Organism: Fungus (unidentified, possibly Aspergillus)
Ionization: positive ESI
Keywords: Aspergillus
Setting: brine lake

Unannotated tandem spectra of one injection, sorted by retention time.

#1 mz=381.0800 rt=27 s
large, > 25 %: m/z 290.076
medium, 5–25 %: m/z 275.025; 281.071; 291.081; 381.081
small, ≤ 5 %: m/z 261.047; 263.061; 271.065; 272.068; 275.061; 276.027; 277.027; 278.106; 282.087; 288.085; 289.093; 292.073; 295.165; 315.055; 331.174; 335.047; 359.047; 366.162; 377.058; 378.200; 379.116; 379.148; 379.192

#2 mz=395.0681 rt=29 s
large, > 25 %: m/z 275.025
medium, 5–25 %: m/z 257.015; 273.045; 276.027; 277.025; 279.092; 284.994; 287.022; 291.033; 291.094; 292.093; 303.005; 305.081; 307.179; 317.075; 333.152; 335.013; 363.091; 375.196; 376.110; 377.056; 377.105; 378.141; 379.156; 379.186; 392.175; 393.172
small, ≤ 5 %: m/z 249.094

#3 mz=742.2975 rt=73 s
large, > 25 %: m/z 740.321; 742.297
medium, 5–25 %: m/z 724.286
small, ≤ 5 %: m/z 341.140; 369.137; 426.156; 427.160; 495.176; 513.190; 552.200; 553.218; 570.210; 571.213; 587.233; 598.241; 694.274; 697.284; 706.273; 714.302; 715.302; 718.337; 719.341; 725.288; 726.296

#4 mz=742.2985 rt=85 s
large, > 25 %: m/z 740.321; 742.298
medium, 5–25 %: m/z 570.211; 724.285
small, ≤ 5 %: m/z 341.139; 369.135; 426.157; 485.192; 495.178; 513.189; 541.221; 552.199; 553.220; 571.215; 598.240; 640.256; 680.299; 694.276; 696.289; 697.289; 706.275; 714.302; 715.307; 718.343; 725.288; 726.291

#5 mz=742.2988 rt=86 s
large, > 25 %: m/z 740.321; 742.298
medium, 5–25 %: m/z 570.210; 714.303; 724.286
small, ≤ 5 %: m/z 369.136; 426.157; 513.189; 598.243; 680.298; 696.290; 697.274; 715.307; 718.337; 719.345; 725.289; 726.294

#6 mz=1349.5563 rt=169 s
large, > 25 %: m/z 1349.559
small, ≤ 5 %: m/z 116.967; 504.167; 1272.812; 1299.349; 1307.874; 1329.527; 1343.222; 1343.565; 1343.898; 1344.227; 1344.557; 1346.208

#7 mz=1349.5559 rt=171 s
large, > 25 %: m/z 1349.561
medium, 5–25 %: m/z 1343.558; 1343.889; 1344.218
small, ≤ 5 %: m/z 328.203; 439.229; 462.088; 464.126; 487.161; 544.286; 706.099; 733.092; 835.306; 852.272; 908.220; 932.167; 1076.260; 1077.171; 1248.761; 1260.943; 1287.623; 1315.188; 1317.523; 1321.557; 1342.893; 1343.226; 1344.562; 1345.224

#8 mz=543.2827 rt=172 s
large, > 25 %: m/z 297.145
medium, 5–25 %: m/z 251.139; 280.118; 298.148; 299.140; 327.134; 426.203; 444.214
small, ≤ 5 %: m/z 247.144; 252.123; 252.143; 273.146; 291.051; 291.157; 292.054; 300.142; 328.138; 329.157; 345.098; 348.085; 381.184; 385.092; 427.206; 445.218; 446.221; 454.199; 539.117; 543.279

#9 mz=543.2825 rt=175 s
large, > 25 %: m/z 297.145
medium, 5–25 %: m/z 251.138; 273.147; 280.121; 291.051; 298.149; 299.092; 299.139; 300.141; 327.134; 345.098; 403.075; 426.202; 444.214; 501.118; 541.156; 541.181; 541.300
small, ≤ 5 %: m/z 253.125; 261.072; 263.085; 275.091; 291.158; 301.110; 351.080; 445.225; 539.288; 541.235

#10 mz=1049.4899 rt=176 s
large, > 25 %: m/z 1049.490
small, ≤ 5 %: m/z 309.119; 343.079; 371.073; 381.313; 395.298; 399.328; 413.306; 431.315; 853.500; 854.498; 885.484; 1046.564; 1047.543

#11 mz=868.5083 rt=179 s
large, > 25 %: m/z 866.494; 868.509
small, ≤ 5 %: m/z 863.464; 864.472; 865.476

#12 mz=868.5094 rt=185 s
large, > 25 %: m/z 868.509
small, ≤ 5 %: m/z 378.316; 553.240; 585.157; 589.153; 864.480; 866.492

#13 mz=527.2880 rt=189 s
large, > 25 %: m/z 247.133; 281.150; 283.144; 311.141; 398.343; 399.347
medium, 5–25 %: m/z 247.060; 263.093; 264.123; 273.077; 282.153; 284.147; 301.071; 312.142; 325.108; 339.087; 351.996; 355.117; 357.100; 365.185; 383.116; 400.345; 410.207; 417.083; 429.223; 445.076; 465.083; 523.286

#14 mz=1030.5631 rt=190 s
large, > 25 %: m/z 1030.563
small, ≤ 5 %: m/z 333.100; 415.319; 869.492; 870.495

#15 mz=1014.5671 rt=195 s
large, > 25 %: m/z 1014.568
small, ≤ 5 %: m/z 557.108; 576.163; 1011.311; 1012.565

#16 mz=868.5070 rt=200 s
large, > 25 %: m/z 868.508

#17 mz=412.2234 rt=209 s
large, > 25 %: m/z 287.092; 313.155; 323.091; 351.087; 397.093
medium, 5–25 %: m/z 259.059; 267.148; 269.081; 273.076; 275.057; 287.054; 295.097; 314.160; 321.076; 326.225; 327.086; 337.069; 341.099; 345.263; 346.265; 349.069; 363.085; 369.097; 379.082; 390.283; 391.288; 409.089; 409.295

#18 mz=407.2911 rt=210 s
large, > 25 %: m/z 344.259; 389.280; 407.290
medium, 5–25 %: m/z 287.092; 345.262; 372.254; 390.284
small, ≤ 5 %: m/z 277.083; 279.103; 288.096; 299.054; 299.093; 316.833; 323.055; 324.053; 333.095; 342.105; 346.265; 362.269; 363.271; 370.238; 373.256; 374.263; 387.267; 391.286; 405.228

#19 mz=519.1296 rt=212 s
large, > 25 %: m/z 366.110; 380.090
medium, 5–25 %: m/z 348.099; 367.114; 379.082; 381.093; 473.124; 483.108; 501.119; 502.122; 504.106; 519.129
small, ≤ 5 %: m/z 259.061; 320.103; 333.076; 347.092; 349.104; 351.087; 363.087; 364.094; 365.102; 368.089; 382.097; 427.118; 455.113; 484.112; 486.095; 505.109

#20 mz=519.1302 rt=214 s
large, > 25 %: m/z 366.110; 380.089
medium, 5–25 %: m/z 283.020; 348.099; 367.113; 368.089; 379.081; 381.093; 473.124; 483.108; 501.118; 502.122; 504.106; 519.129
small, ≤ 5 %: m/z 259.060; 333.076; 347.091; 351.086; 364.094; 365.100; 382.097; 427.118; 455.113; 474.127; 484.111; 486.095; 499.170; 505.109

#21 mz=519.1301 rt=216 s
large, > 25 %: m/z 366.110; 380.090
medium, 5–25 %: m/z 283.020; 348.099; 349.071; 367.114; 368.088; 379.082; 381.094; 473.123; 483.108; 499.169; 501.119; 502.122; 504.107; 517.114; 519.129
small, ≤ 5 %: m/z 259.062; 347.092; 349.105; 351.088; 363.087; 364.094; 365.102; 427.119; 455.114; 474.129; 484.112

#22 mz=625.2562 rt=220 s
large, > 25 %: m/z 460.176; 488.171; 622.031
medium, 5–25 %: m/z 323.092; 364.118; 461.179; 489.174; 623.033
small, ≤ 5 %: m/z 297.112; 324.094; 351.087; 365.122; 462.183; 486.155; 490.178; 540.007; 621.158; 622.164

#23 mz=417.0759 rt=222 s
large, > 25 %: m/z 283.084; 316.064
medium, 5–25 %: m/z 288.069; 317.067
small, ≤ 5 %: m/z 255.089; 266.081; 268.061; 270.059; 270.077; 282.076; 284.088; 289.072; 298.053; 299.060; 301.041; 314.048; 315.055; 318.062

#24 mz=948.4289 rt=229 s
large, > 25 %: m/z 373.187; 560.252; 561.254; 577.278; 948.428
medium, 5–25 %: m/z 257.129; 276.134; 285.124; 302.150; 356.161; 374.190; 389.182; 489.214; 514.245; 515.247; 516.261; 517.264; 532.254; 542.240; 562.259; 578.282; 673.298; 740.338; 744.336; 745.341; 902.419; 920.434; 930.420

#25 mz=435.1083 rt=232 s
large, > 25 %: m/z 296.068
medium, 5–25 %: m/z 267.065; 295.060; 297.072; 389.102; 407.113; 417.097; 435.107
small, ≤ 5 %: m/z 279.066; 281.045; 298.074; 371.092; 390.106; 399.087; 418.101; 420.084

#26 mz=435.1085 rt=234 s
large, > 25 %: m/z 296.068
medium, 5–25 %: m/z 295.060; 297.072; 389.103; 407.113; 417.097; 435.108
small, ≤ 5 %: m/z 267.066; 268.070; 279.065; 298.074; 371.091; 390.105; 399.087; 408.117; 418.101

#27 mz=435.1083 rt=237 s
large, > 25 %: m/z 296.069
medium, 5–25 %: m/z 267.065; 295.061; 297.072; 389.102; 407.114; 417.097; 435.109
small, ≤ 5 %: m/z 259.060; 268.069; 269.079; 279.065; 281.044; 298.075; 311.055; 343.094; 371.092; 375.088; 390.107; 399.086; 408.118; 418.100; 421.219

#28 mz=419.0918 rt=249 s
large, > 25 %: m/z 295.039; 316.064
medium, 5–25 %: m/z 249.033; 283.084; 288.069; 296.044; 298.054; 317.069; 373.086; 419.091
small, ≤ 5 %: m/z 250.040; 257.084; 259.060; 260.069; 267.044; 270.059; 280.049; 281.042; 289.073; 297.036; 299.060; 301.042; 314.046; 315.053; 318.074; 362.072; 374.089; 403.210

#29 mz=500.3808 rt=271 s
large, > 25 %: m/z 291.218; 352.214; 370.224; 483.355; 484.256; 497.106
medium, 5–25 %: m/z 251.186; 257.080; 259.063; 286.049; 292.222; 309.226; 335.049; 349.072; 349.259; 353.216; 354.220; 371.226; 377.062; 379.081; 392.668; 407.306; 465.079; 469.111; 469.164; 484.355; 485.257; 498.109

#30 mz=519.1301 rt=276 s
large, > 25 %: m/z 380.090
medium, 5–25 %: m/z 366.110; 379.081; 381.093; 395.077; 501.119; 519.129
small, ≤ 5 %: m/z 259.060; 333.075; 334.084; 347.092; 348.099; 351.086; 363.085; 364.093; 365.066; 367.113; 368.089; 382.069; 382.096; 383.074; 396.080; 455.114; 473.124; 483.108; 484.110; 502.122; 504.105

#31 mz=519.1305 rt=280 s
large, > 25 %: m/z 380.089
medium, 5–25 %: m/z 259.060; 366.110; 379.082; 381.093; 395.077; 396.081; 473.124; 501.118; 502.121; 517.112; 519.129
small, ≤ 5 %: m/z 260.066; 333.076; 348.098; 349.072; 362.079; 363.086; 365.066; 367.080; 367.114; 368.090; 382.069; 382.096; 455.114; 483.108; 504.104; 505.108

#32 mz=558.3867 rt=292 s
large, > 25 %: m/z 308.161; 313.213; 324.155; 441.272; 506.323; 507.326; 524.334; 525.337; 540.376
medium, 5–25 %: m/z 268.191; 285.218; 291.135; 295.202; 309.164; 314.215; 325.159; 325.187; 326.170; 330.239; 423.259; 424.244; 442.276; 488.312; 504.307; 522.318; 522.363; 523.348; 541.377

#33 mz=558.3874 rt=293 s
large, > 25 %: m/z 291.217; 313.212; 324.156; 441.271; 506.323; 522.318; 524.334; 525.337; 540.377; 541.394; 542.399; 558.387
medium, 5–25 %: m/z 285.218; 295.202; 308.161; 314.216; 325.158; 330.239; 349.259; 424.246; 442.274; 504.307; 523.321; 523.350; 538.360; 539.345; 542.366; 543.400

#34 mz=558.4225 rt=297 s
large, > 25 %: m/z 313.213; 324.156
medium, 5–25 %: m/z 268.189; 285.218; 291.217; 295.203; 306.147; 307.130; 308.028; 308.160; 314.216; 325.159; 330.239; 349.259; 441.272; 504.307; 506.322; 507.327; 521.330; 522.318; 523.320; 523.348; 524.336; 525.337; 540.377; 541.396; 542.398
small, ≤ 5 %: m/z 424.245

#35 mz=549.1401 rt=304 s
large, > 25 %: m/z 259.061; 419.112; 447.108; 448.112
medium, 5–25 %: m/z 243.066; 260.064; 273.076; 281.043; 283.059; 289.071; 291.086; 303.051; 303.086; 340.095; 351.087; 353.103; 381.098; 382.105; 420.117; 471.106; 489.118; 491.134; 514.113; 515.117; 517.113; 518.117; 519.130; 547.124

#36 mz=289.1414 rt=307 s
large, > 25 %: m/z 273.149
medium, 5–25 %: m/z 230.231; 274.152; 286.164; 287.116

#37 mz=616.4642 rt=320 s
large, > 25 %: m/z 378.153
medium, 5–25 %: m/z 291.217; 377.145; 379.156; 599.437
small, ≤ 5 %: m/z 243.088; 244.067; 249.065; 257.102; 259.060; 272.226; 281.040; 299.056; 303.047; 325.069; 331.076; 349.261; 350.263; 380.158; 383.160; 407.301; 444.107; 448.101; 481.387; 517.115; 599.171; 600.440; 616.467

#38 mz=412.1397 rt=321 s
large, > 25 %: m/z 260.092; 288.087; 289.095; 412.139
medium, 5–25 %: m/z 246.075; 261.098; 271.086; 271.228; 274.106; 290.098
small, ≤ 5 %: m/z 244.096; 246.112; 257.068; 258.073; 259.061; 262.100; 272.090; 273.098; 274.073; 275.112; 291.101; 352.116; 355.084; 366.134; 384.143; 393.135; 394.131; 410.121

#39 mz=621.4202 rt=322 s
large, > 25 %: m/z 621.420

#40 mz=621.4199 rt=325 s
large, > 25 %: m/z 621.420
small, ≤ 5 %: m/z 259.061; 540.010; 619.143

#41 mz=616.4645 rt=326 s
large, > 25 %: m/z 259.061; 291.217; 378.153; 572.130; 599.436; 616.464
medium, 5–25 %: m/z 260.060; 261.076; 268.065; 278.896; 281.042; 303.017; 303.050; 309.225; 311.047; 339.083; 349.260; 357.061; 383.107; 391.091; 413.266; 425.085; 469.082; 477.123; 549.114; 571.130; 600.446; 613.097

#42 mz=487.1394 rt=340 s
large, > 25 %: m/z 487.139
medium, 5–25 %: m/z 364.094; 365.100
small, ≤ 5 %: m/z 335.091; 336.099; 337.106; 343.169; 348.099; 349.106; 350.107; 363.087; 366.101; 413.229; 445.124

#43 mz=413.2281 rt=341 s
large, > 25 %: m/z 323.196; 369.238; 413.228
medium, 5–25 %: m/z 324.200; 325.211; 341.206; 351.228; 367.223; 370.241; 410.124
small, ≤ 5 %: m/z 257.112; 288.088; 289.097; 323.237; 326.214; 327.232; 337.068; 339.225; 342.209; 352.230; 368.226; 371.241; 378.097; 382.129; 395.221; 411.101; 411.128; 411.210

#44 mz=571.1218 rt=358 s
large, > 25 %: m/z 259.060; 260.064; 281.042
medium, 5–25 %: m/z 261.068; 282.046; 313.069; 353.102; 381.096; 491.134; 541.110; 571.122
small, ≤ 5 %: m/z 283.058; 302.074; 303.086; 312.061; 314.072; 382.102; 395.113; 401.066; 403.076; 492.138; 513.116; 519.131; 533.144; 534.146; 539.094; 540.097; 542.115

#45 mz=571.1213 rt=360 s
large, > 25 %: m/z 259.060; 281.042
medium, 5–25 %: m/z 260.064; 282.047; 313.068; 381.098; 491.134; 571.121
small, ≤ 5 %: m/z 261.069; 283.056; 312.061; 352.093; 353.102; 380.086; 401.063; 402.068; 403.078; 414.231; 492.139; 501.118; 502.125; 513.116; 519.129; 533.146; 539.095; 540.098; 541.109; 542.114

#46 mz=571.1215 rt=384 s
large, > 25 %: m/z 259.060; 260.063; 281.042; 571.121
medium, 5–25 %: m/z 261.067; 282.046; 401.062; 511.099
small, ≤ 5 %: m/z 273.076; 274.077; 283.049; 290.075; 312.062; 313.067; 373.067; 402.067; 512.104; 539.094; 540.098; 550.143

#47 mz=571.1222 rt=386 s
large, > 25 %: m/z 259.061; 281.042; 571.122
medium, 5–25 %: m/z 260.064; 282.046; 401.063; 511.100; 539.095
small, ≤ 5 %: m/z 261.067; 273.076; 283.048; 313.069; 373.067; 374.069; 380.086; 402.066; 512.105; 540.099; 550.142

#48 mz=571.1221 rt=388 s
large, > 25 %: m/z 259.060; 281.042; 571.121
medium, 5–25 %: m/z 260.064; 282.046; 401.063; 402.066; 511.099
small, ≤ 5 %: m/z 261.065; 273.076; 279.965; 283.046; 313.067; 319.080; 351.085; 373.069; 403.072; 430.914; 512.105; 539.097; 540.099; 550.145; 551.148

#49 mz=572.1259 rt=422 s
large, > 25 %: m/z 281.043
medium, 5–25 %: m/z 282.046; 511.101; 539.096; 572.125
small, ≤ 5 %: m/z 259.061; 260.064; 261.066; 283.048; 301.143; 313.068; 373.068; 401.063; 512.104; 540.100

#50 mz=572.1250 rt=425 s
large, > 25 %: m/z 281.042
medium, 5–25 %: m/z 282.047; 511.100; 572.125
small, ≤ 5 %: m/z 259.062; 260.064; 261.067; 283.050; 301.142; 312.059; 313.068; 314.071; 373.069; 401.063; 512.104; 539.094; 540.102

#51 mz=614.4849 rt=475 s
large, > 25 %: m/z 257.248; 301.274; 343.130; 399.179; 415.254; 597.458; 614.484
medium, 5–25 %: m/z 178.816; 283.261; 302.277; 309.193; 327.202; 343.223; 363.307; 367.236; 371.229; 411.262; 429.272; 430.270; 443.203; 475.265; 539.414; 548.354; 598.461; 610.344; 611.315
